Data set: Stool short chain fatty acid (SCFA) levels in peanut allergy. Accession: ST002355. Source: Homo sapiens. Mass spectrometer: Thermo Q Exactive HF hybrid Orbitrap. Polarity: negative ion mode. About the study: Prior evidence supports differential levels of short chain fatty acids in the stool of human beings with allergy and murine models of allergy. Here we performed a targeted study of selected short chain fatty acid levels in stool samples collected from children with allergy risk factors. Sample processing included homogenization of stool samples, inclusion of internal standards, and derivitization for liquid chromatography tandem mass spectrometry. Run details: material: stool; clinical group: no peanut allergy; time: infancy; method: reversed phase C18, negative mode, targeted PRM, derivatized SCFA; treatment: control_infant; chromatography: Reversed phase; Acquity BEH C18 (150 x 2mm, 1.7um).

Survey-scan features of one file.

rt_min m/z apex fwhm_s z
4.02 154.061 4.9e5 2 1
4.02 162.019 3.6e5 5 -
4.02 168.077 2.5e5 2 -
4.02 200.067 2.4e5 2 -
4.02 214.083 2.3e5 2 -
4.02 157.051 1.3e5 2 -
4.02 211.083 1.2e5 2 -
4.02 197.067 1.2e5 2 -
4.02 207.088 1.1e5 2 -
4.02 210.088 1.0e5 3 -
4.02 153.077 7.3e4 2 -
4.02 201.078 6.5e4 4 -
4.02 172.072 6.0e4 3 -
4.02 228.099 6.0e4 2 -
4.02 226.083 5.5e4 3 -
4.02 215.009 2.1e6 7 -
4.02 192.928 1.2e6 2 -
4.02 338.859 9.4e5 2 -
4.02 194.924 5.0e5 2 -
4.02 362.876 4.8e5 2 -
4.02 189.931 4.5e5 2 -
4.02 482.789 4.3e5 1 -
4.02 340.855 3.9e5 2 -
4.02 233.154 3.4e5 7 1
4.02 335.862 3.0e5 2 -
4.02 192.932 1.9e5 5 -
4.02 297.827 1.9e5 4 -
4.02 215.868 1.8e5 17 -
4.02 408.789 1.5e5 1 -
4.02 191.107 1.5e5 2 -
4.02 161.046 1.3e5 4 -
4.02 151.062 1.3e5 2 -
4.02 180.077 1.2e5 3 -
4.02 182.988 9.6e4 2 -
4.02 188.949 9.3e4 4 -
4.02 164.082 9.0e4 4 -
4.02 191.923 7.7e4 5 -
4.02 190.888 7.5e4 2 -
4.02 308.769 5.7e4 3 -
4.02 219.088 5.6e4 2 -
4.02 203.093 5.5e4 3 -
4.02 165.066 5.2e4 5 -
4.03 187.860 1.9e5 6 -
4.03 189.857 1.2e5 6 -
4.04 160.841 6.1e5 8 -
4.04 162.838 5.3e5 9 -
4.04 164.835 1.8e5 8 -
4.04 154.990 9.7e4 11 -
4.04 157.051 8.5e4 4 -
4.04 208.897 6.3e4 6 -
4.06 338.859 1.1e6 2 -
4.06 178.977 7.8e5 2 -
4.06 321.872 5.4e5 2 -
4.06 206.972 5.0e5 2 -
4.06 340.854 4.2e5 2 -
4.06 203.936 4.1e5 2 -
4.06 349.867 4.0e5 2 -
4.06 482.789 3.8e5 2 -
4.06 232.932 3.2e5 3 1
4.06 335.862 3.1e5 2 -
4.06 310.864 2.9e5 2 -
4.06 484.790 2.8e5 3 -
4.06 152.978 2.4e5 2 -
4.06 187.941 2.2e5 4 -
4.06 260.916 2.0e5 15 -
4.06 299.919 1.8e5 11 -
4.06 337.862 1.7e5 2 -
4.06 306.869 1.7e5 2 -
4.06 190.881 1.2e5 5 -
4.06 328.831 1.2e5 4 -
4.06 453.786 1.2e5 2 -
4.06 229.937 1.1e5 4 -
4.06 476.776 1.0e5 2 -
4.06 311.843 9.8e4 2 -
4.06 472.760 9.0e4 2 -
4.06 424.784 9.0e4 3 -
4.06 324.908 8.9e4 2 -
4.06 196.921 8.6e4 2 -
4.06 230.956 8.0e4 2 -
4.06 237.897 7.0e4 2 -
4.06 256.955 6.4e4 2 -
4.11 192.928 5.0e5 3 -
4.11 190.975 5.6e4 5 -
4.11 157.051 6.2e4 1 -
4.13 203.939 1.6e5 16 -
4.16 223.798 2.6e5 15 -
4.16 225.796 1.3e5 14 -
4.16 205.839 4.1e5 15 -
4.16 207.836 3.9e5 16 -
4.16 209.833 1.2e5 15 -
4.16 217.865 1.0e5 16 -
4.18 221.800 2.0e5 15 -
4.21 281.950 1.1e5 27 -
4.22 205.935 8.2e4 24 -
4.25 201.802 5.7e4 19 -
4.28 197.807 5.5e5 21 -
4.28 195.810 4.3e5 20 -
4.28 199.804 2.8e5 19 -
4.28 255.822 5.2e4 23 -
4.30 232.003 1.3e5 7 -
